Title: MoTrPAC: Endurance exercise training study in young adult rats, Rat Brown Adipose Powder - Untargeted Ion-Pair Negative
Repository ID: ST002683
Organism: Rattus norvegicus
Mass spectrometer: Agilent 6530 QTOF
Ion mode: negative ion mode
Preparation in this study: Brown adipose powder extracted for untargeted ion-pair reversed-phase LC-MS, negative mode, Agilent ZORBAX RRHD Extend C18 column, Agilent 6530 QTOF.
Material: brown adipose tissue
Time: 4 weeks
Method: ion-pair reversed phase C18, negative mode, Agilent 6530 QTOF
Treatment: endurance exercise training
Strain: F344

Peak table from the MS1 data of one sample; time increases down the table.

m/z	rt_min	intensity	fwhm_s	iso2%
365.036	5.70	3.4e3	6	-
57.036	5.70	3.2e3	6	-
451.010	5.70	3.2e3	8	-
181.012	5.70	3.0e3	8	-
324.094	5.70	2.5e3	7	-
290.946	5.70	2.3e3	12	-
462.031	5.70	2.3e3	7	-
380.031	5.72	8.0e3	6	-
141.017	5.72	6.4e3	14	-
593.031	5.72	5.6e3	6	-
115.921	5.72	5.6e3	13	-
521.046	5.72	4.5e3	5	-
589.105	5.72	4.2e3	5	-
575.020	5.72	3.9e3	7	-
525.045	5.72	3.9e3	6	-
145.014	5.72	3.7e3	7	-
330.999	5.72	3.6e3	8	-
397.033	5.72	3.2e3	6	-
434.989	5.72	3.0e3	7	-
370.953	5.72	2.7e3	10	-
124.008	5.72	2.3e3	8	-
302.066	5.73	5.7e3	6	-
100.934	5.73	5.1e3	18	-
475.010	5.73	5.1e3	6	-
117.929	5.73	4.4e3	11	-
399.028	5.73	4.3e3	7	-
593.948	5.73	3.7e3	9	-
349.014	5.73	3.6e3	7	-
557.006	5.73	2.6e3	7	-
464.033	5.73	2.5e3	7	-
366.014	5.73	2.5e3	7	-
510.971	5.73	2.4e3	7	-
466.053	5.73	2.4e3	5	-
255.012	5.73	2.4e3	9	-
597.032	5.73	2.1e3	6	-
481.948	5.75	4.5e3	11	-
554.984	5.75	2.6e3	10	-
552.984	5.75	2.3e3	5	-
374.992	5.77	3.0e3	9	-
251.975	5.78	3.7e3	12	-
398.982	5.78	2.7e3	8	-
263.994	5.80	3.6e3	14	-
415.980	5.80	2.7e3	5	-
474.967	5.80	2.2e3	7	-
447.923	5.80	2.2e3	9	-
365.920	5.82	4.8e3	11	-
211.959	5.82	2.2e3	8	-
119.036	5.87	5.1e3	6	-
321.964	5.87	2.4e3	7	-
61.990	5.88	2.5e3	4	-
102.977	5.90	8.0e3	8	-
308.100	5.90	7.5e3	7	-
500.126	5.90	2.4e3	5	-
344.969	5.92	7.3e3	4	-
491.094	5.92	4.6e3	4	-
554.149	5.92	3.2e3	4	-
591.179	5.92	2.7e3	4	-
185.014	5.92	2.2e3	5	-
447.960	5.93	8.5e3	3	-
437.975	5.93	5.8e3	3	-
228.947	5.93	2.5e3	7	-
129.021	5.95	8.9e3	5	-
316.036	5.95	8.4e3	5	-
209.032	5.95	7.9e3	8	-
759.724	5.95	7.8e3	4	-
790.656	5.95	7.4e3	3	-
87.011	5.95	7.0e3	5	-
857.703	5.95	5.7e3	4	-
296.010	5.95	3.5e3	4	-
103.005	5.95	3.5e3	4	-
57.036	5.95	2.8e3	5	-
401.059	5.95	2.8e3	10	-
396.002	5.95	2.2e3	7	-
383.049	5.95	2.1e3	6	-
971.645	5.95	2.1e3	5	-
1037.929	5.95	2.1e3	6	-
888.632	5.97	7.9e3	4	-
680.045	5.97	7.7e3	4	-
544.799	5.97	4.9e3	5	-
101.026	5.97	4.1e3	5	-
586.855	5.97	3.2e3	4	-
448.818	5.97	3.0e3	6	-
737.743	5.97	2.9e3	4	-
289.000	5.97	2.4e3	7	-
637.775	5.97	2.3e3	4	-
488.879	5.98	9.0e3	6	-
618.163	5.98	7.3e3	4	-
446.821	5.98	5.9e3	6	-
716.139	5.98	4.7e3	4	-
510.861	5.98	4.2e3	5	-
590.096	5.98	3.6e3	4	-
642.774	5.98	3.5e3	5	-
642.127	5.98	2.1e3	4	-
842.738	6.00	7.8e3	6	-
428.849	6.00	7.5e3	8	-
762.733	6.00	5.8e3	5	-
728.795	6.00	5.7e3	4	-
198.919	6.00	4.5e3	7	-
836.098	6.00	4.1e3	4	-
860.709	6.00	3.9e3	5	-
664.757	6.00	3.8e3	6	-
800.004	6.00	3.5e3	7	-
346.297	6.00	3.2e3	4	-
764.732	6.00	2.7e3	5	-
980.666	6.00	2.7e3	6	-
330.874	6.00	2.7e3	8	-
1017.957	6.00	2.5e3	7	-
320.827	6.00	2.1e3	4	-
646.784	6.01	7.2e3	8	-
611.145	6.01	4.7e3	15	-
388.066	6.01	3.8e3	5	-
848.754	6.01	3.0e3	6	-
322.827	6.01	2.9e3	5	-
962.696	6.01	2.9e3	6	-
882.692	6.01	2.9e3	6	-
956.679	6.01	2.7e3	7	-
864.719	6.05	6.6e3	5	-
750.776	6.05	6.5e3	6	-
434.865	6.05	6.4e3	8	-
652.800	6.05	5.7e3	8	-
766.742	6.05	3.5e3	6	-
548.807	6.05	3.3e3	9	-
554.822	6.05	2.3e3	8	-
132.901	6.06	9.0e3	14	-
456.011	6.06	8.7e3	15	84
137.892	6.06	5.7e3	15	-
336.888	6.06	3.9e3	9	-
272.794	6.08	2.2e3	12	-
956.975	6.08	2.1e3	20	-
99.926	6.10	3.7e3	16	-
270.797	6.10	2.4e3	14	-
438.942	6.15	3.2e3	12	-
153.869	6.18	4.9e3	15	-
472.006	6.20	2.4e3	12	-
436.944	6.21	3.9e3	16	-
957.969	6.23	3.5e3	21	-
155.866	6.23	3.3e3	16	-
955.972	6.25	9.9e3	20	-
72.944	6.25	7.6e3	18	-
299.007	6.30	3.8e3	4	-
96.970	6.30	3.0e3	6	-
356.999	6.30	2.8e3	9	-
217.003	6.31	8.1e3	6	-
316.981	6.31	3.6e3	7	-
439.097	6.31	3.5e3	5	-
59.015	6.31	3.4e3	5	-
378.982	6.31	3.2e3	8	-
276.941	6.31	2.7e3	4	-
318.979	6.31	2.2e3	5	-
381.010	6.31	2.1e3	4	-
247.015	6.33	5.4e3	4	-
329.017	6.33	4.1e3	3	-
359.026	6.33	4.1e3	3	-
541.034	6.33	3.3e3	6	-
171.027	6.33	2.3e3	3	-
639.011	6.33	2.1e3	8	-
519.052	6.35	1.0e4	6	-
371.036	6.35	7.3e3	16	-
477.034	6.38	2.8e3	6	-
1010.026	6.40	6.9e3	8	12
128.035	6.43	7.5e3	6	-
406.317	6.43	5.1e3	9	-
370.223	6.43	2.6e3	11	-
425.065	6.45	7.7e3	5	-
531.062	6.45	5.9e3	6	-
501.050	6.45	4.8e3	5	-
325.009	6.45	4.2e3	7	33
437.022	6.45	4.1e3	6	-
549.034	6.45	3.2e3	4	-
240.049	6.45	2.8e3	7	-
310.046	6.45	2.7e3	9	-
346.050	6.45	2.3e3	6	-
422.059	6.45	2.3e3	9	-
308.038	6.45	2.3e3	8	-
204.049	6.45	2.2e3	5	-
90.934	6.45	2.2e3	5	-
359.028	6.46	8.0e3	7	-
346.990	6.46	7.6e3	5	-
320.997	6.46	4.8e3	5	-
395.054	6.46	4.6e3	5	-
314.980	6.46	4.3e3	7	-
459.005	6.46	3.9e3	4	-
471.040	6.46	3.6e3	6	-
348.985	6.46	3.4e3	4	-
283.041	6.46	3.2e3	6	-
539.007	6.46	2.8e3	5	-
458.059	6.46	2.4e3	6	-
435.017	6.46	2.3e3	8	-
329.017	6.48	7.9e3	10	-
171.027	6.48	6.9e3	12	-
426.993	6.48	5.9e3	5	-
204.966	6.48	5.3e3	10	-
441.030	6.48	4.3e3	6	-
336.964	6.48	3.6e3	7	-
318.975	6.48	3.5e3	17	-
365.044	6.48	3.4e3	6	-
208.983	6.48	3.3e3	7	-
448.978	6.48	3.2e3	7	-
433.011	6.48	2.8e3	7	-
444.961	6.48	2.5e3	13	-
405.002	6.48	2.5e3	9	-
428.997	6.48	2.5e3	5	-
342.979	6.48	2.3e3	8	-
354.935	6.48	2.2e3	8	-
338.963	6.48	2.2e3	7	-
411.020	6.50	5.3e3	8	-
371.005	6.50	4.6e3	11	-
287.052	6.50	3.9e3	5	-
111.021	6.50	3.8e3	5	-
401.015	6.50	2.7e3	5	-
528.991	6.50	2.7e3	15	-
493.023	6.50	2.4e3	13	-
364.989	6.50	2.3e3	6	-
341.023	6.51	6.1e3	14	-
286.969	6.51	4.8e3	9	-
368.972	6.51	4.5e3	8	-
288.963	6.51	2.9e3	10	-
418.966	6.51	2.6e3	5	-
446.956	6.51	2.5e3	8	-
264.903	6.51	2.2e3	8	-
500.974	6.51	2.2e3	9	-
417.034	6.51	2.2e3	13	-
348.973	6.53	3.4e3	7	-
392.964	6.53	3.2e3	16	-
535.006	6.53	2.5e3	7	-
266.957	6.53	2.4e3	5	-
450.975	6.53	2.4e3	10	-
489.043	6.53	2.2e3	5	-
229.012	6.55	7.8e3	7	-
306.952	6.55	4.8e3	8	-
206.961	6.55	2.8e3	10	-
335.033	6.55	2.7e3	13	-
394.967	6.55	2.6e3	6	-
1010.024	6.56	1.0e4	3	-
982.994	6.56	1.0e4	3	-
1062.019	6.56	9.1e3	3	-
1017.971	6.56	8.2e3	3	-
276.941	6.56	6.9e3	14	-
358.947	6.56	6.0e3	13	-
398.981	6.56	5.4e3	15	-
374.992	6.56	5.0e3	15	-
388.956	6.56	4.8e3	10	-
480.984	6.56	3.7e3	14	-
311.015	6.56	3.4e3	7	-
474.967	6.56	2.7e3	16	-
346.297	6.58	5.1e3	17	-
200.955	6.58	4.5e3	8	-
408.989	6.58	3.9e3	8	-
287.025	6.58	3.6e3	6	-
416.981	6.58	3.2e3	16	-
445.010	6.58	3.0e3	8	-
312.970	6.58	2.9e3	10	-
476.960	6.58	2.5e3	15	-
495.059	6.58	2.2e3	4	-
385.002	6.60	4.9e3	6	-
364.968	6.60	4.7e3	9	-
347.046	6.60	4.2e3	8	-
531.092	6.60	4.0e3	7	-
377.056	6.60	4.0e3	6	-
555.084	6.60	2.9e3	7	-
363.013	6.60	2.9e3	9	-
482.978	6.60	2.7e3	9	-
434.944	6.60	2.4e3	13	-
475.018	6.60	2.4e3	11	-
302.055	6.60	2.2e3	5	-
491.114	6.61	6.9e3	5	-
146.983	6.61	4.8e3	15	-
391.081	6.61	3.0e3	6	-
264.040	6.61	2.8e3	5	-
515.100	6.61	2.5e3	4	-
419.031	6.61	2.3e3	6	-
323.041	6.63	8.3e3	7	-
261.041	6.63	6.5e3	5	-
92.929	6.63	5.8e3	7	-
315.097	6.63	5.4e3	6	-
407.173	6.63	5.3e3	5	-
379.044	6.63	5.2e3	9	-
263.037	6.63	4.8e3	6	-
399.027	6.63	4.8e3	7	-
307.068	6.63	4.6e3	6	-
283.068	6.63	4.6e3	4	-
507.136	6.63	4.4e3	5	-
94.926	6.63	4.4e3	7	-
99.926	6.63	4.1e3	16	-
511.157	6.63	3.9e3	5	-
301.055	6.63	3.4e3	10	-
378.980	6.63	3.2e3	13	-
473.085	6.63	3.1e3	6	-
409.167	6.63	3.1e3	4	-
116.051	6.63	3.1e3	7	-
501.052	6.63	2.9e3	6	-
451.028	6.63	2.8e3	7	-
549.113	6.63	2.8e3	4	-
369.083	6.63	2.7e3	5	-
503.014	6.63	2.6e3	7	-
317.090	6.63	2.4e3	4	-
223.020	6.63	2.2e3	12	-
527.074	6.63	2.2e3	7	-
367.089	6.65	6.2e3	7	-
300.040	6.65	5.8e3	14	-
461.046	6.65	5.5e3	8	-
505.140	6.65	5.2e3	5	-
449.091	6.65	4.9e3	6	-
505.001	6.65	4.9e3	13	-
225.065	6.65	4.2e3	7	-
587.143	6.65	4.0e3	4	-
421.014	6.65	3.8e3	4	-
100.934	6.65	3.8e3	11	-
589.137	6.65	3.3e3	4	-
483.027	6.65	3.2e3	7	-
481.030	6.65	2.6e3	6	-
382.994	6.65	2.6e3	5	-
520.995	6.65	2.5e3	13	-
405.043	6.65	2.4e3	9	-
131.945	6.65	2.4e3	9	-
176.989	6.65	2.4e3	13	-
321.017	6.65	2.4e3	5	-
587.006	6.65	2.3e3	12	-
346.055	6.65	2.3e3	12	-
403.020	6.65	2.3e3	5	-
422.999	6.66	8.8e3	14	21
340.995	6.66	6.9e3	12	-
316.979	6.66	6.4e3	16	-
132.924	6.66	6.3e3	14	-
498.985	6.66	4.8e3	12	-
282.958	6.66	3.8e3	13	-
115.921	6.66	3.6e3	9	-
456.996	6.66	3.1e3	9	-
567.071	6.66	3.1e3	7	-
516.954	6.66	2.9e3	11	-
305.023	6.68	5.1e3	14	-
438.994	6.68	3.1e3	13	-
434.952	6.68	2.8e3	6	-
334.978	6.68	2.8e3	14	-
457.050	6.68	2.5e3	8	-
402.981	6.68	2.5e3	8	-
300.984	6.68	2.3e3	4	-
432.983	6.70	8.3e3	4	-
397.079	6.70	5.3e3	4	-
103.041	6.70	5.0e3	5	-
514.986	6.70	4.4e3	6	-
290.965	6.71	8.6e3	11	-
356.995	6.71	6.7e3	4	-
408.967	6.71	5.5e3	11	-
283.021	6.71	4.6e3	5	-
437.057	6.71	4.0e3	6	-
866.937	6.71	3.3e3	9	-
368.952	6.71	3.2e3	10	-
308.929	6.71	3.0e3	9	-
310.925	6.71	2.8e3	12	-
872.953	6.71	2.5e3	4	-
490.968	6.71	2.5e3	4	-
566.957	6.71	2.3e3	4	-
560.948	6.71	2.2e3	15	-
228.964	6.71	2.1e3	7	-
431.036	6.73	8.4e3	6	-
656.973	6.73	8.3e3	8	-
752.994	6.73	6.9e3	9	-
1038.948	6.73	6.2e3	7	-
592.938	6.73	5.9e3	9	-
850.970	6.73	4.4e3	9	-
380.978	6.73	4.4e3	5	-
844.955	6.73	4.2e3	8	-
650.959	6.73	4.1e3	5	-
1134.969	6.73	3.8e3	7	-
768.961	6.73	3.6e3	9	-
294.937	6.73	3.3e3	11	-
447.005	6.73	3.0e3	12	-
422.919	6.73	2.6e3	10	-
991.039	6.73	2.4e3	5	-
324.940	6.73	2.3e3	8	-
828.988	6.75	1.0e4	7	-
574.965	6.75	8.5e3	8	-
250.974	6.75	7.3e3	5	-
1108.976	6.75	6.9e3	5	54
914.980	6.75	6.5e3	4	-
464.926	6.75	5.2e3	9	-
764.950	6.75	4.3e3	6	-
994.984	6.75	4.2e3	5	-
458.961	6.75	4.0e3	6	-
468.901	6.75	3.5e3	6	-
625.033	6.75	3.4e3	7	-
1001.001	6.75	3.0e3	6	-
938.963	6.75	3.0e3	6	-
958.947	6.75	2.7e3	8	-
1083.982	6.75	2.6e3	4	-
838.072	6.75	2.4e3	4	-
1034.943	6.75	2.3e3	5	-
1069.023	6.76	9.1e3	4	-
742.968	6.76	8.2e3	5	-
940.973	6.76	7.0e3	7	-
1016.968	6.76	6.9e3	6	-
400.937	6.76	6.7e3	7	-
470.901	6.76	6.0e3	6	-
936.964	6.76	5.9e3	5	-
1130.958	6.76	5.6e3	6	61
420.923	6.76	5.2e3	8	-
1119.002	6.76	5.1e3	7	-
572.952	6.76	5.1e3	5	-
822.972	6.76	5.1e3	6	-
